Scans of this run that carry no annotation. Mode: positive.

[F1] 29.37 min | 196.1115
<moz>71.9408 71.9524 72.9376 74.9315 74.9380 83.9301 90.9479 92.0497 109.9589 112.9668 112.9785 113.9637 115.9641 125.9641 131.9511 131.9741 133.9749 141.0541 154.9901 156.9909 177.1635 179.1064</moz>
<intensity>0.029 0.109 0.114 0.042 0.054 0.033 0.027 0.052 0.051 0.121 0.078 1.000 0.937 0.037 0.042 0.213 0.144 0.028 0.034 0.026 0.043 0.030</intensity>

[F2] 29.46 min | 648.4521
<moz>203.1429 212.1178 213.1212 219.1739 220.1773 224.1181 428.2686 430.2847 431.2874</moz>
<intensity>0.011 0.188 0.024 1.000 0.151 0.014 0.020 0.069 0.025</intensity>

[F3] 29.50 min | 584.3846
<moz>81.0702 89.0599 93.0703 95.0857 107.0856 109.1014 119.0855 121.1013 133.0859 133.1010 145.1011 157.1009 159.1171 203.1426 212.1179 219.1740 220.1772 348.2066 349.2092 366.2170 367.2198 584.3810</moz>
<intensity>0.029 0.043 0.028 0.030 0.036 0.044 0.044 0.050 0.036 0.033 0.029 0.031 0.030 0.030 0.146 1.000 0.147 0.358 0.073 0.454 0.102 0.066</intensity>

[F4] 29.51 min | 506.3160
<moz>57.0705 81.0703 93.0700 95.0859 109.1013 121.1013 133.1005 135.1163 195.0021 195.0915 203.1423 212.1180 219.1740 219.1957 220.1772 288.1188 288.1491 289.1516 313.2737 318.1728 344.1742 345.1819</moz>
<intensity>0.029 0.048 0.021 0.033 0.025 0.027 0.023 0.031 0.036 0.062 0.024 0.127 1.000 0.028 0.130 0.028 0.467 0.104 0.032 0.020 0.022 0.030</intensity>

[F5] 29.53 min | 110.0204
<moz>55.0549 56.9655 57.9354 67.0548 67.9905 69.0705 72.9377 74.9980 77.9991 78.9993 81.0704 86.0070 87.0044 88.0046 89.0025 90.9480 94.0119 96.0096 97.0098 98.0075 100.0112 108.0812</moz>
<intensity>0.027 0.036 0.021 0.043 0.021 0.073 0.036 0.024 0.176 0.061 0.023 0.046 0.945 1.000 0.051 0.021 0.020 0.076 0.380 0.028 0.055 0.037</intensity>

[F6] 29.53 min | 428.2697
<moz>212.1173 219.1735 234.1843 428.2682</moz>
<intensity>0.881 1.000 0.012 0.088</intensity>

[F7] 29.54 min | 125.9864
<moz>55.0548 56.9654 60.9583 64.9553 67.9354 69.0704 71.9524 72.0096 74.0080 79.0549 81.0147 81.0703 83.0132 84.0104 84.9601 90.0200 92.0184 97.0282 102.9705 109.1015 124.0395 125.9861</moz>
<intensity>0.021 0.025 0.190 0.031 0.020 0.027 0.022 0.202 0.025 0.029 0.655 0.042 0.126 0.023 1.000 0.231 0.038 0.022 0.075 0.041 0.033 0.021</intensity>

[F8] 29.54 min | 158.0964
<moz>55.9351 56.9655 72.0450 74.9380 75.9359 76.9335 92.9483 94.9439 97.9917 102.0916 106.9924 115.9642 116.9613 117.9596 118.9595 125.0024 128.9507 131.0854 133.9745 134.9715 135.9700 158.0962</moz>
<intensity>0.011 0.054 0.029 0.266 0.028 0.127 0.051 0.024 0.028 0.012 0.022 1.000 0.068 0.580 0.017 0.015 0.025 0.010 0.143 0.020 0.075 0.537</intensity>

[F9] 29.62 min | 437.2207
<moz>57.0706 69.0704 71.0861 81.0704 83.0857 89.0601 93.0701 95.0859 107.0859 109.1014 133.0856 149.1330 178.0192 212.1182 239.1480 317.1469 317.1780 318.1808 319.1877 335.1884 336.1922 358.2059</moz>
<intensity>0.025 0.021 0.024 0.032 0.013 0.080 0.017 0.026 0.014 0.021 0.057 0.013 0.025 0.036 0.017 0.016 1.000 0.224 0.015 0.185 0.032 0.036</intensity>

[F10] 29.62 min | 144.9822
<moz>56.9654 60.9583 61.0078 62.9296 70.0131 72.0095 73.0289 79.0183 80.0163 81.0147 84.9601 86.0260 88.0235 90.0199 100.1123 103.9557 120.0235 120.9649 121.9661 122.0191 123.9642 144.9818</moz>
<intensity>0.135 0.018 0.023 0.063 0.367 0.023 0.042 1.000 0.016 0.068 0.020 0.029 0.277 0.020 0.023 0.056 0.052 0.016 0.402 0.151 0.056 0.025</intensity>

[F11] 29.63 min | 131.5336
<moz>57.0706 77.9992 78.9994 79.0183 79.9970 87.0044 88.0046 89.0023 90.0009 95.0122 96.0097 97.0098 98.0075 100.0123 100.0135 101.0117 111.0204 112.0181 113.9637 115.9641 116.9718 117.9595</moz>
<intensity>0.015 0.034 0.052 0.019 0.029 0.195 1.000 0.432 0.016 0.015 0.020 0.390 0.157 0.030 0.031 0.025 0.036 0.019 0.080 0.256 0.043 0.100</intensity>

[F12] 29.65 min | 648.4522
<moz>212.1178 213.1208 219.1739 220.1773 224.1182 428.2696 429.2715 430.2848 431.2874 648.4541</moz>
<intensity>0.201 0.026 1.000 0.144 0.015 0.018 0.010 0.070 0.021 0.012</intensity>

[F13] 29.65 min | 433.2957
<moz>94.0654 119.0603 203.1426 204.1459 212.1177 213.1210 214.1245 219.1738 220.1772 221.1802 222.1830 431.2008 431.2873</moz>
<intensity>0.019 0.018 0.015 0.018 0.601 0.597 0.078 0.829 1.000 0.176 0.013 0.010 0.062</intensity>

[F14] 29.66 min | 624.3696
<moz>67.0547 81.0704 93.0704 107.0859 134.9951 162.0759 174.8225 203.1442 212.1180 213.1206 219.1518 219.1740 220.1774 288.1493 289.1513 310.2155 313.1441 314.1463 404.1672 406.2029 407.2039 430.2847</moz>
<intensity>0.016 0.029 0.014 0.018 0.017 0.015 0.013 0.023 0.400 0.059 0.022 1.000 0.183 0.042 0.018 0.017 0.293 0.064 0.015 0.123 0.043 0.020</intensity>

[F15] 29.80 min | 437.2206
<moz>57.0704 69.0703 71.0859 81.0702 83.0858 85.1015 89.0601 95.0856 98.9844 107.0857 109.1013 133.0857 178.0195 200.2380 212.1179 239.1476 317.1782 318.1817 319.1911 335.1890 336.1919 358.2033</moz>
<intensity>0.020 0.012 0.014 0.021 0.012 0.011 0.059 0.023 0.010 0.015 0.014 0.038 0.015 0.013 0.019 0.011 1.000 0.224 0.019 0.166 0.033 0.032</intensity>

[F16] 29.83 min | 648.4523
<moz>203.1434 212.1178 213.1216 219.1739 220.1772 224.1172 428.2697 430.2847 431.2888</moz>
<intensity>0.011 0.189 0.023 1.000 0.156 0.013 0.019 0.070 0.025</intensity>

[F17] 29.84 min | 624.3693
<moz>195.0910 203.1429 212.1178 213.1213 219.1738 220.1772 288.1490 289.1520 313.1440 314.1470 406.2018 407.2046 430.2846</moz>
<intensity>0.013 0.023 0.400 0.054 1.000 0.153 0.060 0.014 0.237 0.056 0.119 0.034 0.019</intensity>

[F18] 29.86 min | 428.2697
<moz>212.1175 219.1735 234.1843 428.2683</moz>
<intensity>0.876 1.000 0.010 0.078</intensity>

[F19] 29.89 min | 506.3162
<moz>57.0705 67.0547 69.0704 71.0860 81.0702 85.1014 89.0601 93.0699 95.0859 109.1016 195.0915 212.1180 213.1203 219.1517 219.1740 219.1961 220.1772 288.1488 289.1522 317.1768 345.1812 504.2992</moz>
<intensity>0.035 0.037 0.025 0.022 0.049 0.024 0.036 0.031 0.022 0.023 0.048 0.141 0.023 0.021 1.000 0.033 0.168 0.427 0.091 0.043 0.023 0.036</intensity>

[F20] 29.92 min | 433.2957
<moz>94.0654 119.0602 203.1427 204.1463 212.1178 213.1211 214.1245 219.1738 220.1772 221.1803 222.1831 431.2873</moz>
<intensity>0.023 0.014 0.015 0.016 0.546 0.580 0.074 0.787 1.000 0.185 0.014 0.064</intensity>

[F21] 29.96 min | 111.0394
<moz>55.0549 56.9654 57.9354 67.0546 69.0703 70.9584 71.0610 72.9375 77.9994 78.9992 79.9968 83.0858 86.0067 87.0044 88.0046 89.0023 95.0124 96.0096 97.0098 98.0076 100.0114 109.1010</moz>
<intensity>0.029 0.019 0.023 0.035 0.059 0.018 0.155 0.021 0.129 0.043 0.016 0.025 0.016 0.705 1.000 0.401 0.017 0.081 0.419 0.129 0.095 0.017</intensity>

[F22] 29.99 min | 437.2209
<moz>57.0704 69.0703 71.0858 81.0702 89.0602 93.0703 95.0857 107.0854 109.1013 133.0859 135.1170 178.0198 212.1178 285.9485 317.1782 318.1817 319.1905 335.1889 336.1930 358.2050</moz>
<intensity>0.023 0.011 0.019 0.022 0.070 0.015 0.022 0.013 0.015 0.032 0.011 0.011 0.013 0.014 1.000 0.248 0.018 0.201 0.042 0.028</intensity>

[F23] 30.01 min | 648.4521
<moz>203.1428 212.1179 213.1213 219.1739 220.1773 224.1178 428.2684 429.2742 430.2845 431.2864 648.4518</moz>
<intensity>0.011 0.214 0.029 1.000 0.150 0.015 0.019 0.012 0.073 0.024 0.011</intensity>

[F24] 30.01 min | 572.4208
<moz>57.0705 71.0858 81.0702 83.0858 89.0601 95.0856 97.1013 105.0702 119.0858 133.0856 136.0868 137.0900 190.1222 203.1422 219.1740 220.1774 234.1845 235.1886 317.1761 354.2537 355.2550 572.4197</moz>
<intensity>0.012 0.012 0.012 0.014 0.044 0.026 0.012 0.012 0.015 0.017 0.410 0.018 0.023 0.013 1.000 0.164 0.129 0.029 0.014 0.134 0.044 0.118</intensity>

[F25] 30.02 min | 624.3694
<moz>195.0916 203.1427 212.1178 213.1213 219.1739 220.1773 288.1489 289.1526 313.1440 314.1469 406.2020 407.2052 430.2855</moz>
<intensity>0.013 0.029 0.414 0.053 1.000 0.154 0.053 0.014 0.229 0.052 0.113 0.036 0.021</intensity>

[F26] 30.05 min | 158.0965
<moz>56.9655 57.9354 72.0450 74.9380 75.9360 76.9335 92.9484 94.9439 97.9915 102.0914 106.9921 115.9642 116.9612 116.9683 117.9596 118.9594 125.0026 128.9509 133.9745 134.9717 135.9699 158.0961</moz>
<intensity>0.041 0.013 0.023 0.261 0.023 0.145 0.053 0.024 0.021 0.013 0.016 1.000 0.067 0.013 0.565 0.013 0.015 0.014 0.139 0.026 0.087 0.490</intensity>

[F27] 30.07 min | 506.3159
<moz>57.0706 71.0861 81.0702 83.0859 89.0599 95.0858 105.0704 109.1010 121.1013 177.2154 195.0915 212.1179 219.1521 219.1739 220.1771 288.1490 288.1818 289.1519 317.1760 345.1818 504.3082 506.3152</moz>
<intensity>0.029 0.029 0.054 0.021 0.027 0.037 0.020 0.029 0.020 0.019 0.062 0.142 0.020 1.000 0.178 0.728 0.031 0.141 0.029 0.034 0.018 0.023</intensity>

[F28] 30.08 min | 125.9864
<moz>55.0549 56.9654 60.9583 63.0043 64.9554 67.0548 69.0705 71.9523 72.0096 79.0548 81.0147 81.0703 83.0132 83.0497 84.0104 84.9601 90.0199 92.0185 102.0221 102.9706 109.1012 124.0395</moz>
<intensity>0.021 0.033 0.230 0.021 0.025 0.023 0.026 0.020 0.161 0.026 0.656 0.025 0.090 0.026 0.024 1.000 0.241 0.045 0.021 0.069 0.036 0.036</intensity>

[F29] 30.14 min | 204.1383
<moz>57.0706 113.9638 116.9516 121.0285 121.9575 149.0231 150.0265 189.1147 202.2442 204.1379</moz>
<intensity>0.123 0.046 0.016 0.018 0.020 0.938 0.054 0.014 0.027 1.000</intensity>

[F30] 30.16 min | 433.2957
<moz>94.0654 119.0603 203.1427 204.1462 212.1178 213.1211 214.1245 219.1738 220.1772 221.1803 222.1831 431.2872</moz>
<intensity>0.022 0.019 0.014 0.017 0.589 0.604 0.081 0.788 1.000 0.188 0.016 0.066</intensity>

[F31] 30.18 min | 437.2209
<moz>57.0705 69.0706 81.0703 89.0600 93.0700 95.0858 109.1015 121.1012 123.1172 133.0856 178.0190 212.1186 219.1737 285.9485 297.0625 303.9590 317.1782 318.1817 319.1876 335.1890 336.1927 358.2036</moz>
<intensity>0.025 0.013 0.029 0.070 0.016 0.024 0.016 0.012 0.012 0.036 0.016 0.019 0.025 0.024 0.016 0.015 1.000 0.198 0.015 0.189 0.031 0.036</intensity>

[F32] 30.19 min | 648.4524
<moz>212.1178 213.1212 219.1739 220.1773 224.1185 428.2686 429.2725 430.2847 431.2887 648.4531</moz>
<intensity>0.202 0.030 1.000 0.157 0.015 0.023 0.012 0.072 0.026 0.011</intensity>

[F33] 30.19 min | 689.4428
<moz>89.0599 133.0857 195.0917 212.1179 213.1208 219.1517 219.1739 219.1960 220.1771 234.1604 234.1848 235.1882 260.1638 261.1661 310.2159 311.2190 335.2111 336.2145 428.2695 430.2835 431.2883 538.5744</moz>
<intensity>0.026 0.011 0.018 0.228 0.032 0.022 1.000 0.023 0.169 0.015 0.577 0.095 0.405 0.081 0.103 0.018 0.215 0.078 0.016 0.034 0.020 0.011</intensity>

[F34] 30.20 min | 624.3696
<moz>195.0915 203.1425 212.1178 213.1213 219.1739 220.1773 288.1490 289.1530 313.1441 314.1470 406.2018 407.2045 430.2845</moz>
<intensity>0.012 0.024 0.391 0.052 1.000 0.148 0.055 0.012 0.239 0.057 0.115 0.035 0.018</intensity>

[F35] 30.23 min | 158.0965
<moz>56.9655 72.0449 74.9380 75.9359 76.9335 92.9484 94.9440 97.9916 102.0916 106.9920 115.9641 116.9611 116.9676 117.9595 118.9595 125.0025 128.9506 131.0853 133.9746 134.9717 135.9699 158.0962</moz>
<intensity>0.043 0.021 0.266 0.024 0.122 0.045 0.020 0.014 0.012 0.013 1.000 0.054 0.011 0.551 0.014 0.012 0.013 0.011 0.158 0.024 0.090 0.480</intensity>

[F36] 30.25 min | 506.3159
<moz>67.0549 81.0703 83.0858 89.0600 95.0857 105.0703 107.0856 109.1012 121.1010 195.0913 212.1182 213.1205 219.1523 219.1739 219.1956 220.1768 288.1487 289.1520 317.1777 344.1761 345.1808 504.2968</moz>
<intensity>0.027 0.038 0.025 0.023 0.024 0.023 0.027 0.041 0.024 0.057 0.162 0.026 0.040 1.000 0.031 0.147 0.561 0.163 0.024 0.023 0.024 0.026</intensity>

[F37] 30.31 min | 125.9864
<moz>55.0550 56.9656 60.9584 64.9553 67.0548 69.0704 72.0096 74.0082 79.0547 81.0148 81.0704 83.0133 83.0496 84.9379 84.9601 88.0226 90.0199 92.0186 102.9705 109.1014 124.0395 125.9865</moz>
<intensity>0.024 0.031 0.215 0.034 0.032 0.032 0.184 0.030 0.029 0.722 0.043 0.127 0.022 0.022 1.000 0.023 0.229 0.036 0.078 0.045 0.031 0.022</intensity>

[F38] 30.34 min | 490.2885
<moz>81.0704 94.0654 95.0857 105.0695 109.1014 119.0602 135.0802 195.0914 212.0968 212.1178 213.1213 219.1741 220.1772 221.1795 247.9257 249.9234 270.1228 271.1278 317.1797 419.1781 448.0820 450.0815</moz>
<intensity>0.011 0.028 0.015 0.014 0.010 0.031 0.088 0.019 0.018 1.000 0.137 0.177 0.041 0.011 0.022 0.017 0.032 0.013 0.010 0.013 0.033 0.011</intensity>

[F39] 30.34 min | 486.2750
<moz>57.0704 71.0862 81.0704 89.0601 95.0856 119.0604 119.0848 195.0912 212.1171 219.1740 220.1773 250.0963 266.1284 267.1245 268.1075 268.1403 269.1108 270.1227 313.2729 401.1672 419.1768 484.1961</moz>
<intensity>0.021 0.015 0.013 0.027 0.013 0.017 0.013 0.034 0.019 1.000 0.153 0.021 0.023 0.027 0.319 0.021 0.048 0.052 0.019 0.030 0.018 0.016</intensity>

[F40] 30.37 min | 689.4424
<moz>195.0914 203.1421 212.1178 213.1213 219.1739 220.1773 234.1847 235.1880 260.1639 261.1673 310.2157 311.2195 335.2111 336.2143 428.2700 430.2849 431.2885</moz>
<intensity>0.014 0.012 0.256 0.034 1.000 0.154 0.626 0.100 0.385 0.066 0.090 0.021 0.261 0.059 0.020 0.042 0.014</intensity>

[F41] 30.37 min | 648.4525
<moz>203.1422 212.1178 213.1215 219.1739 220.1773 224.1179 428.2701 429.2720 430.2855 431.2870 648.4470</moz>
<intensity>0.014 0.211 0.026 1.000 0.166 0.016 0.027 0.018 0.069 0.021 0.013</intensity>

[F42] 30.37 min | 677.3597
<moz>51.9813 95.0856 181.0266 195.0912 219.1522 219.1740 220.1774 265.0785 265.1078 265.1366 266.1107 277.1076 366.1347 367.1374 459.1914 460.2537 518.6334</moz>
<intensity>0.014 0.017 0.017 0.023 0.016 1.000 0.158 0.018 0.946 0.020 0.146 0.116 0.489 0.158 0.060 0.028 0.016</intensity>

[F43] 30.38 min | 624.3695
<moz>195.0907 203.1427 212.1178 213.1210 219.1739 220.1773 288.1489 289.1524 313.1440 314.1472 406.2020 407.2053 430.2855</moz>
<intensity>0.016 0.026 0.390 0.051 1.000 0.151 0.064 0.014 0.240 0.052 0.131 0.032 0.018</intensity>

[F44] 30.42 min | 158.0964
<moz>56.9655 72.0449 74.9380 75.9359 76.9335 92.9484 94.9440 97.9915 102.0915 106.9920 115.9641 116.9612 116.9684 117.9595 118.9594 125.0025 128.9505 131.0855 133.9745 134.9715 135.9699 158.0961</moz>
<intensity>0.042 0.024 0.250 0.024 0.123 0.050 0.027 0.019 0.011 0.010 1.000 0.066 0.013 0.544 0.014 0.011 0.013 0.011 0.148 0.023 0.083 0.501</intensity>

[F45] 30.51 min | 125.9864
<moz>55.0548 56.9655 60.9583 64.9553 67.9354 69.0705 71.9523 72.0096 74.0081 79.0547 81.0147 81.0702 83.0132 83.0496 84.0102 84.9601 88.0226 90.0199 92.0184 102.9705 109.1013 124.0392</moz>
<intensity>0.023 0.036 0.220 0.032 0.022 0.032 0.021 0.199 0.029 0.022 0.674 0.038 0.119 0.032 0.029 1.000 0.021 0.251 0.032 0.077 0.044 0.037</intensity>

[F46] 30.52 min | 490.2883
<moz>57.0704 81.0704 89.0598 94.0654 95.0859 105.0699 109.1012 119.0606 135.0802 195.0911 212.1178 213.1214 219.1741 220.1774 247.9250 249.9233 270.1230 271.1257 317.1748 401.1656 448.0820 450.0781</moz>
<intensity>0.016 0.018 0.013 0.035 0.015 0.012 0.013 0.024 0.098 0.014 1.000 0.149 0.213 0.067 0.038 0.024 0.039 0.021 0.011 0.016 0.032 0.024</intensity>

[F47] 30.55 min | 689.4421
<moz>89.0600 195.0915 203.1424 212.1177 213.1209 219.1740 220.1773 234.1847 234.2091 235.1884 255.1239 260.1638 261.1668 310.2157 311.2195 335.2114 336.2148 428.2683 430.2860 431.2852</moz>
<intensity>0.027 0.014 0.015 0.232 0.032 1.000 0.137 0.575 0.011 0.081 0.033 0.371 0.051 0.089 0.020 0.248 0.055 0.016 0.042 0.015</intensity>

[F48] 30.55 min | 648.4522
<moz>195.0914 203.1423 212.1178 213.1205 219.1739 220.1773 428.2697 429.2738 430.2865 431.2864 648.4438</moz>
<intensity>0.011 0.010 0.232 0.030 1.000 0.136 0.040 0.032 0.087 0.021 0.011</intensity>

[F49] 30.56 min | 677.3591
<moz>86.9805 125.9332 140.0505 203.1434 219.1520 219.1739 219.1957 220.1771 265.1079 266.1119 277.1076 278.1098 366.0914 366.1345 367.1363 458.2780 459.1904 460.2565</moz>
<intensity>0.022 0.020 0.020 0.026 0.030 1.000 0.027 0.171 0.808 0.134 0.073 0.024 0.036 0.454 0.109 0.035 0.060 0.037</intensity>

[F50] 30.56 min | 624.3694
<moz>195.0914 203.1435 212.1179 213.1213 219.1740 220.1773 221.1805 288.1490 313.1441 314.1474 406.2019 407.2053 430.2838</moz>
<intensity>0.017 0.021 0.407 0.055 1.000 0.160 0.012 0.060 0.238 0.057 0.125 0.044 0.021</intensity>

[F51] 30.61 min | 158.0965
<moz>56.9655 72.0449 74.9381 75.9360 76.9335 92.9485 94.9439 97.9916 102.0917 106.9921 114.0549 115.9642 116.9611 116.9679 117.9596 118.9595 125.0025 131.0856 133.9746 134.9718 135.9700 158.0962</moz>
<intensity>0.044 0.018 0.277 0.023 0.137 0.040 0.024 0.021 0.010 0.013 0.011 1.000 0.055 0.012 0.535 0.012 0.011 0.011 0.143 0.025 0.076 0.492</intensity>

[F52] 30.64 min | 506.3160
<moz>57.0705 69.0703 81.0703 83.0859 87.0443 89.0603 93.0704 95.0858 97.1014 109.1007 133.0851 195.0911 212.1177 219.1518 219.1740 219.1956 220.1770 221.1805 288.1490 289.1526 344.1740 504.2988</moz>
<intensity>0.038 0.026 0.040 0.025 0.019 0.024 0.019 0.039 0.022 0.022 0.021 0.060 0.146 0.021 1.000 0.028 0.134 0.021 0.474 0.149 0.028 0.026</intensity>

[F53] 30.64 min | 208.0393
<moz>84.9601 85.9635 102.9705 115.9642 116.9615 117.9596 125.9862 126.9901 133.9745 135.9700 143.9966 145.0087 156.9905 165.9907 167.0125 184.0014 185.9966</moz>
<intensity>1.000 0.012 0.073 0.241 0.025 0.126 0.332 0.012 0.038 0.019 0.132 0.024 0.011 0.014 0.011 0.018 0.010</intensity>

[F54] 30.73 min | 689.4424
<moz>67.0548 88.0219 89.0599 133.0854 195.0914 212.1178 213.1211 219.1521 219.1740 219.1964 220.1775 234.1848 235.1877 255.1235 260.1639 261.1672 310.2171 335.2108 336.2140 428.2730 430.2847 431.2859</moz>
<intensity>0.015 0.028 0.040 0.021 0.019 0.260 0.025 0.024 1.000 0.020 0.167 0.594 0.085 0.030 0.381 0.046 0.065 0.239 0.061 0.020 0.031 0.016</intensity>

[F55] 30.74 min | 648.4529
<moz>95.0858 195.0917 203.1428 212.1180 213.1214 219.1740 220.1773 224.1181 428.2689 429.2720 430.2893 431.2888</moz>
<intensity>0.011 0.012 0.014 0.282 0.033 1.000 0.182 0.010 0.065 0.038 0.095 0.028</intensity>

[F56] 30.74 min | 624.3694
<moz>81.0702 195.0915 203.1430 212.1178 213.1209 219.1739 220.1772 288.1497 289.1524 313.1441 314.1465 405.1889 406.2022 407.2048 430.2825</moz>
<intensity>0.011 0.015 0.020 0.400 0.060 1.000 0.149 0.060 0.016 0.221 0.051 0.014 0.124 0.033 0.017</intensity>

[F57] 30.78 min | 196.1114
<moz>71.9409 71.9524 72.9377 74.9315 74.9380 83.9303 92.0498 109.9588 112.9668 112.9785 113.9638 115.9642 125.9641 130.9888 131.9510 131.9741 133.9748 141.0544 149.9612 154.9899 156.9905 172.9771</moz>
<intensity>0.025 0.117 0.089 0.032 0.060 0.035 0.052 0.051 0.132 0.069 0.791 1.000 0.048 0.023 0.044 0.192 0.166 0.024 0.028 0.035 0.034 0.034</intensity>

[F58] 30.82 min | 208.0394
<moz>84.9601 85.9635 102.9705 115.9641 116.9616 117.9595 125.9861 126.9900 133.9745 135.9699 143.9966 145.0090 165.9908 167.0125 184.0012</moz>
<intensity>1.000 0.012 0.081 0.226 0.024 0.120 0.322 0.011 0.031 0.018 0.141 0.021 0.016 0.013 0.016</intensity>

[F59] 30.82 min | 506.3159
<moz>57.0705 67.0548 69.0704 81.0703 83.0859 89.0598 95.0859 109.1011 121.1011 131.0857 133.0860 133.1010 159.1169 195.0911 212.1177 219.1521 219.1740 219.1956 220.1779 288.1490 289.1522 345.1829</moz>
<intensity>0.030 0.022 0.025 0.039 0.035 0.036 0.039 0.024 0.021 0.027 0.025 0.029 0.024 0.058 0.194 0.023 1.000 0.025 0.147 0.529 0.109 0.037</intensity>

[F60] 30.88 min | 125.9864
<moz>55.0549 56.9654 60.9583 64.9553 67.0548 69.0704 72.0096 74.0081 79.0546 81.0148 81.0704 83.0132 83.0495 84.0105 84.9601 88.0227 90.0200 92.0184 102.0220 102.9705 109.1012 124.0391</moz>
<intensity>0.030 0.034 0.245 0.036 0.021 0.035 0.208 0.034 0.021 0.696 0.040 0.120 0.022 0.028 1.000 0.022 0.313 0.052 0.029 0.069 0.038 0.045</intensity>

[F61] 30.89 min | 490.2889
<moz>57.0705 81.0703 94.0655 95.0858 109.1015 119.0607 135.0805 195.0915 212.1178 213.1212 219.1740 220.1769 247.9251 249.9234 252.1131 270.1227 271.1246 401.1638 419.1752 448.0797 449.1987 450.0797</moz>
<intensity>0.021 0.026 0.040 0.019 0.018 0.023 0.081 0.022 1.000 0.120 0.248 0.058 0.060 0.040 0.013 0.054 0.022 0.018 0.035 0.028 0.020 0.033</intensity>

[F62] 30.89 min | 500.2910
<moz>57.0705 60.0451 81.0704 85.0287 88.8914 89.0600 93.0705 95.0856 133.0860 195.0913 212.1186 219.1522 219.1739 219.1959 220.1775 254.1276 264.1122 265.1160 282.1233 283.1272 313.3385</moz>
<intensity>0.015 0.010 0.016 0.014 0.011 0.043 0.018 0.013 0.024 0.035 0.025 0.025 1.000 0.027 0.168 0.020 0.073 0.020 0.344 0.067 0.011</intensity>

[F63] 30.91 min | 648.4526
<moz>203.1430 212.1178 213.1207 219.1740 220.1773 221.1797 412.2348 428.2682 429.2721 430.2859 431.1961 431.2878 646.4250</moz>
<intensity>0.014 0.279 0.035 1.000 0.210 0.013 0.012 0.098 0.065 0.114 0.013 0.019 0.010</intensity>

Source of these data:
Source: Nelumbo nucifera
Instrument: Q Exactive
Study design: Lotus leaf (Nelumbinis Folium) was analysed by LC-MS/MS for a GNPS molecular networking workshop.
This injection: method: Q Exactive; material: leaf
Data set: Workshop molecular network
